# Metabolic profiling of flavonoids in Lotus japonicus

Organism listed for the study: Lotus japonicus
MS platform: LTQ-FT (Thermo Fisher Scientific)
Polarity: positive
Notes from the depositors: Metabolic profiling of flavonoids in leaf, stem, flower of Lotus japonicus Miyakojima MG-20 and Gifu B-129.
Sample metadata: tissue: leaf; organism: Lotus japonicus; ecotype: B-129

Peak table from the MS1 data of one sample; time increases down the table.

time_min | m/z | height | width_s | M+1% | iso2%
13.26 | 829.3934 | 8.8e3 | 130 | 78 | -
13.26 | 550.8413 | 6.6e3 | 54 | - | -
13.32 | 553.1170 | 9.7e3 | 29 | - | -
13.32 | 571.3279 | 9.6e3 | 54 | - | -
13.39 | 405.4602 | 4.4e3 | 42 | - | -
13.46 | 383.0774 | 1.4e4 | 20 | - | -
13.46 | 570.8203 | 4.0e3 | 29 | - | -
13.53 | 529.1080 | 2.2e4 | 37 | - | -
13.53 | 235.1805 | 1.4e4 | 67 | - | -
13.53 | 1146.7541 | 1.3e4 | 49 | 86 | -
13.53 | 378.0304 | 1.2e4 | 72 | - | -
13.53 | 380.2246 | 7.3e3 | 66 | - | -
13.60 | 381.0796 | 2.8e4 | 50 | - | -
13.67 | 569.8191 | 2.6e4 | 379 | - | -
13.67 | 284.9157 | 5.8e3 | 96 | - | -
13.73 | 266.2326 | 2.5e4 | 54 | - | -
13.73 | 379.8862 | 1.2e4 | 171 | - | -
13.73 | 245.1148 | 1.1e4 | 25 | - | -
13.73 | 285.1635 | 3.9e3 | 167 | - | -
13.81 | 271.1881 | 1.5e4 | 46 | - | -
13.81 | 235.1805 | 1.1e4 | 21 | - | -
13.81 | 379.8906 | 9.4e3 | 13 | 88 | -
13.88 | 1140.5814 | 7.7e3 | 339 | - | -
14.02 | 285.1651 | 3.4e3 | 29 | - | -
14.09 | 526.1341 | 1.1e4 | 21 | - | -
14.09 | 380.2172 | 7.9e3 | 257 | - | -
14.09 | 245.1149 | 6.6e3 | 16 | - | -
14.15 | 334.1068 | 2.9e4 | 16 | - | -
14.15 | 271.1879 | 1.4e4 | 27 | - | -
14.15 | 224.1855 | 7.5e3 | 44 | - | -
14.22 | 291.0841 | 2.8e4 | 20 | - | -
14.22 | 1118.6800 | 6.8e3 | 66 | - | -
14.22 | 284.9131 | 6.0e3 | 192 | - | -
14.22 | 203.0930 | 3.0e3 | 36 | - | -
14.28 | 266.2326 | 2.7e4 | 45 | - | -
14.28 | 294.2638 | 1.4e4 | 92 | - | -
14.28 | 553.2620 | 9.2e3 | 36 | - | -
14.28 | 285.1670 | 2.7e3 | 23 | - | -
14.36 | 562.3485 | 6.7e3 | 61 | - | -
14.41 | 235.1804 | 1.2e4 | 49 | - | -
14.41 | 245.1146 | 8.4e3 | 22 | - | -
14.53 | 1124.6057 | 3.0e3 | 22 | - | -
14.59 | 305.1409 | 5.7e3 | 168 | - | -
14.65 | 271.1880 | 1.7e4 | 38 | - | -
14.65 | 245.1149 | 1.0e4 | 34 | - | -
14.65 | 811.3929 | 3.7e3 | 33 | - | -
14.77 | 379.8820 | 1.1e4 | 308 | - | -
14.77 | 391.2841 | 9.0e3 | 66 | - | -
14.77 | 550.8403 | 7.5e3 | 121 | - | -
14.77 | 1147.7600 | 7.4e3 | 27 | - | -
14.77 | 559.3672 | 3.9e3 | 45 | - | -
14.84 | 569.8461 | 4.6e3 | 31 | - | -
14.90 | 294.2639 | 1.3e4 | 75 | - | -
14.90 | 612.8198 | 9.6e3 | 30 | - | -
14.90 | 271.1850 | 4.6e3 | 23 | - | -
15.04 | 1119.6835 | 4.5e3 | 48 | - | -
15.10 | 680.1433 | 2.4e4 | 11 | - | -
15.10 | 249.2040 | 1.2e4 | 31 | - | -
15.10 | 379.8891 | 1.0e4 | 176 | 69 | -
15.10 | 305.1433 | 4.2e3 | 41 | - | -
15.16 | 321.5975 | 1.1e4 | 37 | - | -
15.16 | 405.4589 | 7.6e3 | 86 | - | -
15.22 | 291.0841 | 2.2e4 | 18 | - | -
15.22 | 378.0305 | 1.1e4 | 72 | - | -
15.28 | 321.0936 | 1.4e4 | 25 | - | -
15.28 | 374.5634 | 4.4e3 | 38 | - | -
15.34 | 235.1804 | 1.3e4 | 41 | - | -
15.34 | 213.7311 | 5.1e3 | 21 | - | -
15.40 | 266.2326 | 3.1e4 | 41 | - | -
15.40 | 322.0968 | 3.1e4 | 14 | - | -
15.40 | 663.1603 | 1.8e4 | 25 | - | -
15.40 | 663.1728 | 1.5e4 | 21 | - | -
15.40 | 379.8908 | 1.1e4 | 41 | - | -
15.40 | 339.5690 | 1.1e4 | 29 | 70 | -
15.40 | 245.1150 | 1.0e4 | 40 | - | -
15.40 | 224.1855 | 6.5e3 | 18 | - | -
15.45 | 427.0763 | 7.4e3 | 103 | - | -
15.45 | 811.3954 | 6.1e3 | 52 | - | -
15.51 | 284.9142 | 6.2e3 | 72 | - | -
15.51 | 380.0274 | 6.2e3 | 41 | - | -
15.58 | 266.2325 | 3.0e4 | 23 | - | -
15.58 | 553.2621 | 7.7e3 | 26 | - | -
15.64 | 235.1803 | 1.3e4 | 15 | - | -
15.72 | 570.8293 | 2.8e4 | 441 | - | -
15.72 | 224.1855 | 6.6e3 | 43 | - | -
15.72 | 550.8564 | 5.8e3 | 45 | - | -
15.72 | 357.1033 | 5.2e3 | 27 | - | -
15.72 | 285.1631 | 4.7e3 | 27 | - | -
15.77 | 271.1879 | 1.8e4 | 34 | - | -
15.77 | 510.1394 | 1.7e4 | 45 | - | -
15.90 | 376.0832 | 1.3e4 | 19 | - | -
15.90 | 405.2108 | 5.2e3 | 27 | - | -
15.96 | 751.1590 | 1.5e4 | 22 | - | -
15.96 | 250.2093 | 8.7e3 | 54 | - | -
15.96 | 245.1150 | 8.7e3 | 35 | - | -
16.02 | 271.1881 | 1.7e4 | 27 | - | -
16.02 | 294.2638 | 1.6e4 | 58 | - | -
16.02 | 829.8950 | 9.1e3 | 27 | - | -
16.02 | 203.0945 | 4.5e3 | 85 | - | -
16.02 | 203.0941 | 4.0e3 | 45 | - | -
16.09 | 1126.6403 | 5.2e3 | 47 | - | -
16.16 | 266.2325 | 2.8e4 | 23 | - | -
16.16 | 377.0416 | 1.3e4 | 236 | - | -
16.22 | 381.0796 | 1.4e4 | 129 | - | -
16.22 | 284.9159 | 4.0e3 | 125 | - | -
16.29 | 235.1805 | 1.4e4 | 32 | - | -
16.29 | 562.8375 | 9.5e3 | 58 | - | -
16.29 | 284.9135 | 5.0e3 | 139 | - | -
16.42 | 224.1853 | 6.5e3 | 67 | - | -
16.49 | 287.1619 | 2.8e4 | 16 | - | -
16.49 | 223.5066 | 4.9e3 | 47 | - | -
16.55 | 394.1279 | 7.7e3 | 20 | - | -
16.55 | 405.4593 | 6.9e3 | 59 | - | -
16.62 | 570.3154 | 1.1e4 | 43 | - | -
16.62 | 1204.7991 | 7.6e3 | 24 | - | -
16.62 | 374.5651 | 6.8e3 | 35 | - | -
16.68 | 377.0416 | 1.4e4 | 55 | - | -
16.68 | 294.2638 | 1.2e4 | 31 | - | -
16.68 | 404.0869 | 1.2e4 | 16 | - | -
16.68 | 360.1502 | 9.2e3 | 181 | - | -
16.68 | 391.2845 | 8.9e3 | 99 | - | -
16.68 | 250.2094 | 7.6e3 | 28 | - | -
16.68 | 365.1054 | 7.5e3 | 59 | - | -
16.75 | 376.0335 | 1.5e4 | 28 | - | -
16.75 | 379.8893 | 1.0e4 | 123 | - | -
16.75 | 550.8409 | 8.6e3 | 67 | - | -
16.81 | 266.2326 | 2.9e4 | 43 | - | -
16.81 | 438.1180 | 7.7e3 | 23 | - | -
16.81 | 1127.6924 | 5.7e3 | 35 | - | -
16.81 | 569.8459 | 4.4e3 | 90 | 95 | -
16.88 | 378.0307 | 1.4e4 | 40 | - | -
16.88 | 207.1591 | 7.6e3 | 126 | - | -
16.94 | 235.1804 | 1.8e4 | 71 | - | -
16.94 | 379.8821 | 8.2e3 | 71 | - | -
17.01 | 294.2638 | 1.5e4 | 16 | - | -
17.07 | 1139.7183 | 7.1e3 | 51 | - | -
17.14 | 271.1881 | 2.3e4 | 63 | - | -
17.14 | 376.0319 | 1.6e4 | 51 | - | -
17.21 | 553.2618 | 8.0e3 | 39 | - | -
17.21 | 571.3280 | 5.9e3 | 51 | - | -
17.34 | 379.8860 | 8.9e3 | 47 | - | -
17.34 | 1140.5801 | 5.4e3 | 24 | - | -
17.34 | 1123.7432 | 4.0e3 | 36 | 107 | -
17.34 | 203.0952 | 3.3e3 | 39 | - | -
17.41 | 271.1880 | 1.9e4 | 28 | 22 | -
17.41 | 405.2112 | 6.8e3 | 28 | - | -
17.47 | 294.2638 | 1.5e4 | 28 | - | -
17.47 | 829.3925 | 8.2e3 | 125 | - | -
17.60 | 380.0324 | 2.9e4 | 228 | - | -
17.60 | 379.0387 | 1.4e4 | 145 | - | -
17.60 | 224.1856 | 8.0e3 | 55 | - | -
17.60 | 285.1636 | 4.3e3 | 35 | - | -
17.60 | 280.9183 | 3.4e3 | 58 | - | -
17.67 | 405.2079 | 8.9e3 | 110 | - | -
17.73 | 377.0414 | 1.3e4 | 20 | - | -
17.73 | 829.8952 | 4.5e3 | 16 | - | -
17.80 | 294.2638 | 1.9e4 | 23 | - | -
17.80 | 378.0302 | 1.3e4 | 72 | - | -
17.80 | 1146.7104 | 3.9e3 | 68 | - | -
17.86 | 271.1878 | 2.8e4 | 16 | - | -
17.86 | 235.1805 | 2.1e4 | 64 | - | -
17.86 | 224.1856 | 9.4e3 | 45 | - | -
17.93 | 1142.6122 | 4.4e3 | 35 | - | -
17.93 | 405.7093 | 4.0e3 | 48 | - | -
17.93 | 559.8559 | 3.6e3 | 30 | - | -
17.99 | 280.9195 | 4.4e3 | 152 | - | -
18.12 | 300.0846 | 2.9e4 | 15 | - | -
18.12 | 379.0386 | 1.4e4 | 64 | - | -
18.12 | 536.9407 | 1.3e4 | 25 | - | -
18.12 | 562.8498 | 5.4e3 | 42 | - | -
18.12 | 609.2555 | 4.8e3 | 53 | - | -
18.12 | 1140.5814 | 4.8e3 | 27 | - | -
18.18 | 739.3584 | 5.0e3 | 21 | - | -
18.25 | 592.5053 | 3.0e4 | 18 | - | -
18.25 | 423.0760 | 2.8e4 | 14 | - | -
18.25 | 986.1687 | 2.8e4 | 14 | - | -
18.25 | 697.5377 | 2.1e4 | 14 | - | -
18.25 | 422.9328 | 1.9e4 | 25 | - | -
18.25 | 671.5307 | 1.8e4 | 33 | - | -
18.25 | 986.5036 | 1.5e4 | 21 | - | -
18.25 | 697.9394 | 1.4e4 | 18 | - | -
18.25 | 551.8553 | 1.1e4 | 45 | - | -
18.25 | 551.3433 | 6.9e3 | 91 | - | -
18.25 | 559.3686 | 6.7e3 | 52 | - | -
18.25 | 818.9147 | 5.9e3 | 45 | - | -
18.25 | 295.9500 | 3.9e3 | 18 | - | -
18.31 | 838.6598 | 2.4e4 | 14 | - | -
18.31 | 559.6095 | 2.3e4 | 18 | - | -
18.31 | 287.1621 | 2.1e4 | 87 | - | -
18.31 | 423.2197 | 1.8e4 | 18 | - | -
18.31 | 697.7383 | 1.6e4 | 14 | - | -
18.31 | 838.4086 | 1.4e4 | 21 | - | -
18.31 | 671.7312 | 1.3e4 | 18 | - | -
18.31 | 839.1615 | 1.2e4 | 22 | - | -
18.31 | 592.0923 | 9.2e3 | 14 | - | -
18.31 | 591.6910 | 8.2e3 | 21 | - | -
18.31 | 295.9523 | 7.1e3 | 14 | - | -
18.31 | 374.8959 | 6.9e3 | 60 | - | -
18.31 | 365.1053 | 5.4e3 | 56 | - | -
18.31 | 1139.7151 | 4.3e3 | 33 | - | -
18.31 | 236.1839 | 3.2e3 | 52 | - | -
18.35 | 670.9288 | 2.2e4 | 18 | - | -
18.35 | 298.0688 | 2.0e4 | 10 | - | -
18.35 | 493.9224 | 1.5e4 | 21 | - | -
18.35 | 559.4421 | 1.1e4 | 29 | 138 | -
18.35 | 1109.6630 | 8.4e3 | 72 | - | -
18.35 | 609.2997 | 4.2e3 | 41 | - | -
18.41 | 552.1434 | 1.5e4 | 22 | - | -
18.41 | 374.8914 | 7.7e3 | 111 | - | -
18.41 | 1126.6396 | 6.4e3 | 80 | - | -
18.41 | 1141.5791 | 3.0e3 | 33 | - | -
18.48 | 414.2854 | 1.9e4 | 19 | - | -
18.48 | 305.1425 | 7.6e3 | 79 | - | -
18.48 | 1120.6868 | 4.0e3 | 33 | - | -
18.54 | 573.3780 | 3.8e3 | 15 | - | -
18.61 | 224.1857 | 9.4e3 | 23 | - | -
18.61 | 570.3150 | 8.2e3 | 86 | - | -
18.61 | 559.8636 | 7.8e3 | 181 | - | -
18.61 | 811.3971 | 7.6e3 | 112 | - | -
18.67 | 394.1282 | 2.0e4 | 16 | - | -
18.67 | 771.2182 | 1.8e4 | 19 | - | -
18.67 | 386.1124 | 1.7e4 | 19 | - | -
18.67 | 379.8904 | 6.5e3 | 83 | - | -
18.67 | 405.2034 | 5.4e3 | 158 | - | -
18.74 | 381.0798 | 5.3e3 | 23 | - | -
18.74 | 381.0358 | 4.8e3 | 45 | - | -
18.80 | 271.1879 | 3.0e4 | 56 | - | -
18.80 | 267.2360 | 7.4e3 | 68 | - | -
18.80 | 571.3291 | 7.4e3 | 27 | - | -
18.80 | 405.2107 | 7.0e3 | 27 | - | -
18.93 | 1118.6818 | 1.2e4 | 166 | - | -
18.93 | 563.6549 | 7.7e3 | 19 | - | -
18.99 | 294.2639 | 2.2e4 | 78 | - | -
18.99 | 252.2170 | 5.3e3 | 31 | - | -
19.06 | 279.1551 | 1.8e4 | 19 | - | -
19.06 | 559.3626 | 1.1e4 | 152 | - | -
19.06 | 1124.6090 | 7.6e3 | 133 | - | -
19.12 | 304.6408 | 2.5e4 | 102 | 24 | -
19.12 | 374.8996 | 9.1e3 | 105 | - | -
19.12 | 280.9198 | 8.0e3 | 45 | - | -
19.12 | 569.8488 | 4.4e3 | 29 | - | -
19.18 | 269.0952 | 1.9e4 | 14 | - | -
19.18 | 610.2715 | 1.3e4 | 97 | - | -
19.18 | 279.0862 | 1.2e4 | 18 | - | -
19.18 | 224.1857 | 1.0e4 | 42 | - | -
19.18 | 380.0275 | 7.8e3 | 30 | - | -
19.18 | 818.4124 | 7.6e3 | 25 | - | -
19.18 | 367.2288 | 7.1e3 | 45 | - | -
19.18 | 1110.6674 | 7.1e3 | 33 | - | -
19.18 | 280.9227 | 4.7e3 | 37 | - | -
19.24 | 603.1715 | 2.1e4 | 14 | - | -
19.24 | 405.4591 | 1.1e4 | 90 | - | -
19.24 | 541.1908 | 1.1e4 | 14 | - | -
19.30 | 304.6404 | 2.8e4 | 56 | 21 | -
19.30 | 536.2457 | 1.7e4 | 14 | - | -
19.30 | 405.2080 | 1.1e4 | 101 | - | -
19.30 | 821.4077 | 6.4e3 | 41 | - | -
19.36 | 378.0304 | 1.4e4 | 29 | - | -
19.36 | 550.8418 | 1.2e4 | 83 | - | -
19.36 | 1141.6133 | 8.8e3 | 34 | - | -
19.42 | 1147.7584 | 2.1e4 | 151 | 45 | -
19.42 | 1121.7347 | 1.1e4 | 48 | - | -
19.42 | 1123.7413 | 8.8e3 | 48 | - | -
19.42 | 559.3542 | 6.2e3 | 144 | - | -
19.56 | 294.2641 | 1.5e4 | 34 | - | -
19.56 | 287.1620 | 1.0e4 | 19 | - | -
19.61 | 207.1593 | 9.0e3 | 19 | - | -
19.61 | 379.8860 | 5.4e3 | 19 | - | -
19.67 | 551.8564 | 5.6e3 | 23 | - | -
19.67 | 405.7105 | 4.9e3 | 80 | - | -
19.67 | 561.8632 | 4.4e3 | 37 | - | -
19.74 | 634.1916 | 2.8e4 | 27 | - | -
19.84 | 563.1831 | 2.7e4 | 24 | - | -
19.84 | 655.1343 | 2.3e4 | 28 | - | -
19.84 | 543.1771 | 1.6e4 | 20 | - | -
19.84 | 1109.6637 | 1.1e4 | 49 | - | -
19.84 | 367.2305 | 9.3e3 | 30 | - | -
19.84 | 305.1423 | 9.1e3 | 79 | - | -
19.89 | 300.0670 | 3.0e4 | 20 | - | -
19.89 | 540.1886 | 3.0e4 | 20 | - | -
19.89 | 269.3449 | 2.5e4 | 20 | - | -
19.89 | 530.1939 | 2.4e4 | 16 | - | -
19.89 | 531.1973 | 2.2e4 | 16 | - | -
19.89 | 270.6011 | 2.2e4 | 20 | - | -
19.89 | 270.5996 | 1.7e4 | 20 | - | -
19.89 | 417.1273 | 1.6e4 | 24 | - | -
19.89 | 405.2073 | 1.5e4 | 31 | - | -
19.89 | 223.5117 | 1.3e4 | 24 | - | -
19.89 | 405.4589 | 1.1e4 | 38 | - | -
19.89 | 664.2028 | 1.1e4 | 24 | - | -
19.89 | 203.0928 | 6.0e3 | 34 | - | -
19.95 | 557.1748 | 3.0e4 | 24 | - | -
19.95 | 538.1753 | 2.6e4 | 24 | - | -
19.95 | 618.1609 | 2.4e4 | 20 | - | -
19.95 | 376.0330 | 1.8e4 | 59 | - | -
19.95 | 374.5651 | 1.4e4 | 117 | - | -
19.95 | 551.3442 | 1.3e4 | 34 | - | -
20.01 | 279.0861 | 1.5e4 | 30 | - | -
20.01 | 1123.6051 | 1.4e4 | 105 | - | -
20.01 | 1103.6627 | 1.3e4 | 596 | - | -
20.01 | 562.8498 | 9.9e3 | 18 | - | -
20.01 | 204.3199 | 8.9e3 | 24 | - | -
20.07 | 380.0320 | 3.0e4 | 13 | - | -
20.14 | 304.6409 | 2.7e4 | 196 | 31 | -
20.14 | 298.0645 | 1.3e4 | 34 | - | -
20.14 | 559.3621 | 1.2e4 | 18 | - | -
20.14 | 609.2590 | 6.9e3 | 115 | - | -
20.17 | 271.1879 | 2.6e4 | 10 | - | -
20.17 | 378.0305 | 2.1e4 | 42 | - | -
20.17 | 559.3519 | 8.0e3 | 44 | - | -
20.24 | 287.1614 | 9.2e3 | 19 | - | -
20.24 | 374.8935 | 9.0e3 | 113 | - | -
20.24 | 569.8178 | 6.8e3 | 60 | 99 | -
20.30 | 1142.6604 | 1.4e4 | 175 | - | -
20.30 | 207.1591 | 1.2e4 | 55 | - | -
20.30 | 235.1782 | 4.6e3 | 29 | - | -
20.37 | 294.2639 | 2.1e4 | 60 | - | -
20.37 | 821.9092 | 1.0e4 | 19 | - | -
20.37 | 405.4624 | 6.1e3 | 26 | - | -
20.43 | 987.4634 | 1.5e4 | 15 | - | -
20.43 | 561.8586 | 4.8e3 | 46 | - | -
20.49 | 235.1804 | 2.2e4 | 55 | - | -
20.49 | 551.8544 | 1.2e4 | 26 | - | -
20.49 | 405.2118 | 6.3e3 | 31 | - | -
20.62 | 1105.7084 | 5.5e3 | 42 | - | -
20.68 | 570.8282 | 1.7e4 | 149 | - | -
20.68 | 380.0275 | 7.7e3 | 46 | - | -
20.68 | 379.8823 | 4.9e3 | 69 | - | -
20.75 | 618.1607 | 9.1e3 | 23 | - | -
20.75 | 1087.6831 | 4.9e3 | 19 | - | -
20.75 | 1123.5518 | 3.4e3 | 31 | - | -
20.87 | 267.2358 | 6.8e3 | 42 | - | -
20.87 | 405.7094 | 4.1e3 | 65 | - | -
20.87 | 281.1726 | 3.4e3 | 38 | - | -
20.94 | 436.1750 | 1.4e4 | 23 | - | -
21.00 | 378.0301 | 1.8e4 | 24 | - | -
21.07 | 235.1805 | 2.1e4 | 44 | - | -
21.07 | 1102.6279 | 5.0e3 | 23 | - | -
21.07 | 367.5645 | 4.1e3 | 78 | - | -
21.07 | 295.2672 | 3.7e3 | 31 | - | -
21.07 | 270.1367 | 3.5e3 | 23 | - | -
21.13 | 810.8784 | 4.0e3 | 31 | - | -
21.21 | 442.1977 | 6.5e3 | 23 | - | -
21.21 | 570.3145 | 5.7e3 | 39 | - | -
21.26 | 224.1856 | 1.1e4 | 27 | - | -
21.26 | 559.3542 | 7.1e3 | 78 | - | -
21.32 | 596.1412 | 2.5e4 | 26 | 92 | -
21.32 | 893.4578 | 2.1e4 | 16 | 79 | -
21.32 | 715.5684 | 1.5e4 | 13 | - | -
21.32 | 818.4135 | 1.1e4 | 22 | - | -
21.32 | 810.3764 | 2.5e3 | 18 | - | -
21.39 | 595.9740 | 2.6e4 | 20 | 128 | -
21.39 | 714.7670 | 2.4e4 | 22 | - | -
21.39 | 374.8994 | 9.7e3 | 118 | - | -
21.39 | 1123.7393 | 9.5e3 | 50 | - | -
21.39 | 811.8960 | 3.6e3 | 27 | - | -
21.47 | 893.7082 | 2.8e4 | 26 | - | -
21.52 | 280.9194 | 8.3e3 | 131 | - | -
21.52 | 280.9165 | 4.6e3 | 128 | - | -
21.52 | 367.2377 | 4.5e3 | 139 | - | -
21.52 | 270.1374 | 4.1e3 | 77 | - | -
21.52 | 563.3367 | 4.1e3 | 51 | - | -
21.52 | 377.0345 | 2.4e3 | 27 | - | -
21.58 | 278.1429 | 6.5e3 | 77 | - | -
21.58 | 367.2300 | 5.9e3 | 76 | - | -
21.58 | 281.1700 | 4.3e3 | 119 | - | -
21.65 | 570.3256 | 2.4e4 | 160 | - | -
21.65 | 1121.7331 | 9.3e3 | 143 | - | -
21.65 | 367.2292 | 7.0e3 | 101 | - | -
21.65 | 559.8681 | 5.2e3 | 27 | - | -
21.71 | 405.4606 | 9.5e3 | 39 | - | -
21.71 | 1120.6888 | 5.2e3 | 71 | - | -
21.78 | 224.1856 | 1.1e4 | 42 | - | -
21.78 | 551.3362 | 6.4e3 | 78 | - | -
21.86 | 282.0948 | 3.0e4 | 24 | - | -
21.86 | 550.8415 | 1.4e4 | 200 | - | -
21.86 | 298.0688 | 1.3e4 | 74 | - | -
21.86 | 378.0285 | 1.3e4 | 28 | - | -
21.86 | 1146.7076 | 7.3e3 | 59 | 56 | -
21.86 | 267.2369 | 5.9e3 | 32 | - | -
21.92 | 540.9470 | 1.1e4 | 54 | - | -
21.92 | 1124.7878 | 4.6e3 | 40 | - | -
21.92 | 270.1404 | 3.8e3 | 31 | - | -
21.98 | 559.3624 | 1.4e4 | 145 | - | -
21.98 | 551.8552 | 1.2e4 | 62 | - | -
21.98 | 1253.5309 | 5.4e3 | 38 | - | -
22.05 | 235.1805 | 2.4e4 | 42 | - | -
22.05 | 287.1618 | 6.1e3 | 31 | - | -
22.11 | 207.1590 | 9.3e3 | 49 | - | -
22.11 | 380.0274 | 6.1e3 | 38 | - | -
22.11 | 275.4241 | 4.3e3 | 61 | - | -
22.11 | 1105.7083 | 4.0e3 | 44 | - | -
22.17 | 573.3785 | 5.9e3 | 54 | - | -
22.17 | 281.1730 | 3.6e3 | 49 | - | -
22.23 | 378.0305 | 1.6e4 | 25 | - | -
22.23 | 267.2356 | 9.6e3 | 45 | - | -
22.30 | 381.0357 | 7.3e3 | 62 | - | -
22.30 | 309.9976 | 6.7e3 | 29 | - | -
22.30 | 1103.2140 | 4.7e3 | 42 | - | -
22.34 | 377.0416 | 2.0e4 | 144 | - | -
